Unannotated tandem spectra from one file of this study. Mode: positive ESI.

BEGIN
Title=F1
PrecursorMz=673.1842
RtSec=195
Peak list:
(673.185 999)
(261.073 435)
(293.098 172)
(218.030 133)
(291.083 125)
(212.074 115)
(244.046 95)
(553.164 85)
(227.085 77)
(186.058 49)
(214.132 46)
(121.028 44)
(229.101 44)
(263.089 36)
(381.093 36)
(245.077 33)
(325.070 31)
(348.087 31)
(383.109 28)
(173.074 26)
(168.126 21)
(486.118 21)
(175.090 19)
(555.178 18)
(259.111 18)
(90.037 16)
(183.149 16)
(188.073 15)
END

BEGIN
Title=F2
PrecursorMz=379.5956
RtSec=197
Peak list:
(325.071 999)
(190.032 400)
(293.099 193)
(207.062 127)
(366.098 100)
(365.099 87)
(291.083 73)
(214.131 67)
(326.073 65)
(212.074 51)
(188.074 51)
(295.057 49)
(208.043 46)
(351.083 41)
(169.133 36)
(125.107 35)
(324.063 35)
(175.090 34)
(276.078 34)
(259.112 33)
(323.055 31)
(167.118 29)
(198.058 27)
(201.105 27)
(142.068 25)
(141.102 24)
(233.078 23)
(349.104 23)
END

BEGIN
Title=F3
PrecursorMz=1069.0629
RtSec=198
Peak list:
(535.035 999)
(188.074 789)
(302.988 452)
(348.976 310)
(301.980 205)
(293.958 147)
(347.968 121)
(144.084 74)
(319.992 63)
(142.068 58)
(277.980 37)
(278.988 27)
(294.941 24)
END

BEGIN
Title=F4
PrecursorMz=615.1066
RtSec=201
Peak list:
(325.070 999)
(615.107 920)
(222.022 313)
(207.062 215)
(214.131 127)
(291.083 116)
(325.032 84)
(188.074 69)
(323.016 59)
(291.043 55)
(125.107 49)
(259.111 49)
(141.102 43)
(247.054 41)
(293.099 41)
(279.065 37)
(168.126 35)
(173.074 35)
(428.040 35)
(142.068 33)
(142.110 33)
(245.076 31)
(213.123 29)
(143.118 24)
(197.128 24)
(243.116 24)
END

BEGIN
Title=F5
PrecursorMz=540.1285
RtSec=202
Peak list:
(365.099 999)
(540.129 999)
(190.032 672)
(390.130 377)
(212.074 180)
(295.057 180)
(224.020 164)
(468.108 152)
(86.096 108)
(227.085 102)
(434.120 84)
(200.074 70)
(222.004 61)
(261.072 52)
(333.094 52)
(278.031 43)
(364.115 39)
(246.061 38)
(169.133 34)
(142.032 33)
(199.089 26)
(424.118 26)
(406.127 25)
(416.110 25)
(120.081 23)
(173.073 23)
(277.044 21)
END

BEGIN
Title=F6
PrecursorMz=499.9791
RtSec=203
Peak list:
(411.999 999)
(146.060 615)
(178.032 461)
(179.040 461)
(351.996 304)
(368.957 92)
(274.993 88)
(350.988 88)
(379.020 85)
(499.979 77)
(455.989 65)
(120.044 61)
(249.962 61)
(293.002 58)
(378.012 50)
(319.016 38)
(291.994 33)
(224.038 29)
(232.959 28)
(295.967 26)
(250.969 22)
END

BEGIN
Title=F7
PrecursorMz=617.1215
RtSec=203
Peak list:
(617.122 999)
(325.070 723)
(327.046 413)
(430.056 286)
(178.032 262)
(291.083 214)
(207.062 152)
(359.019 138)
(214.131 124)
(500.098 107)
(188.074 93)
(293.059 93)
(224.038 83)
(325.032 69)
(293.098 59)
(412.103 48)
(173.074 45)
(259.111 45)
(168.126 41)
(516.075 41)
(599.112 41)
(125.107 38)
(142.068 38)
(206.027 38)
(215.121 34)
(213.123 33)
(141.102 32)
(143.118 30)
END

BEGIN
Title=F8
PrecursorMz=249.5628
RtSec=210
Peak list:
(190.032 999)
(142.068 888)
(188.074 666)
(101.006 311)
(119.016 289)
(206.051 172)
(178.032 122)
(190.077 122)
(191.040 105)
(222.004 100)
(154.032 94)
(120.044 89)
(207.059 83)
(216.069 83)
(137.005 78)
(173.071 72)
(205.043 61)
(231.058 55)
(155.993 52)
(187.066 41)
(174.004 36)
(242.084 35)
(179.040 33)
(245.076 33)
(161.071 32)
(100.021 31)
(142.110 29)
(102.037 29)
END

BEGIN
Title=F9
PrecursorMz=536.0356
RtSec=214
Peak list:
(188.061 999)
(302.988 530)
(348.976 285)
(536.033 120)
(301.980 94)
(303.992 69)
(143.064 61)
(189.067 55)
(347.968 47)
(183.951 39)
(349.978 39)
(201.962 37)
(142.056 29)
(319.990 27)
(464.992 27)
(102.024 24)
(293.957 20)
END

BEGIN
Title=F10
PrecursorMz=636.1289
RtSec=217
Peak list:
(449.062 999)
(242.027 62)
END

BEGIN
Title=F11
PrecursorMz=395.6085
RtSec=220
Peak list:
(190.032 999)
(212.074 338)
(291.083 323)
(319.096 215)
(293.099 137)
(325.071 129)
(365.098 105)
(207.059 92)
(173.072 86)
(381.097 80)
(214.132 78)
(188.074 75)
(180.048 63)
(186.058 60)
(142.032 52)
(295.057 51)
(191.035 48)
(200.074 45)
(161.071 37)
(120.044 35)
(137.006 34)
(215.121 34)
(323.056 31)
(324.063 31)
(112.021 28)
(81.070 26)
(113.042 26)
(114.037 26)
END

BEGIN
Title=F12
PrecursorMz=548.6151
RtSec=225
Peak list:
(327.050 999)
(292.062 911)
(359.019 852)
(455.082 588)
(178.032 441)
(295.057 441)
(215.121 353)
(245.078 273)
(293.037 247)
(254.081 215)
(173.071 197)
(247.094 185)
(262.077 170)
(507.156 170)
(270.076 167)
(188.074 147)
(201.102 144)
(539.143 144)
(276.072 141)
(213.106 138)
(473.169 132)
(261.069 120)
(446.077 115)
(246.086 112)
(249.069 100)
(165.139 91)
(291.083 91)
(224.038 88)
END
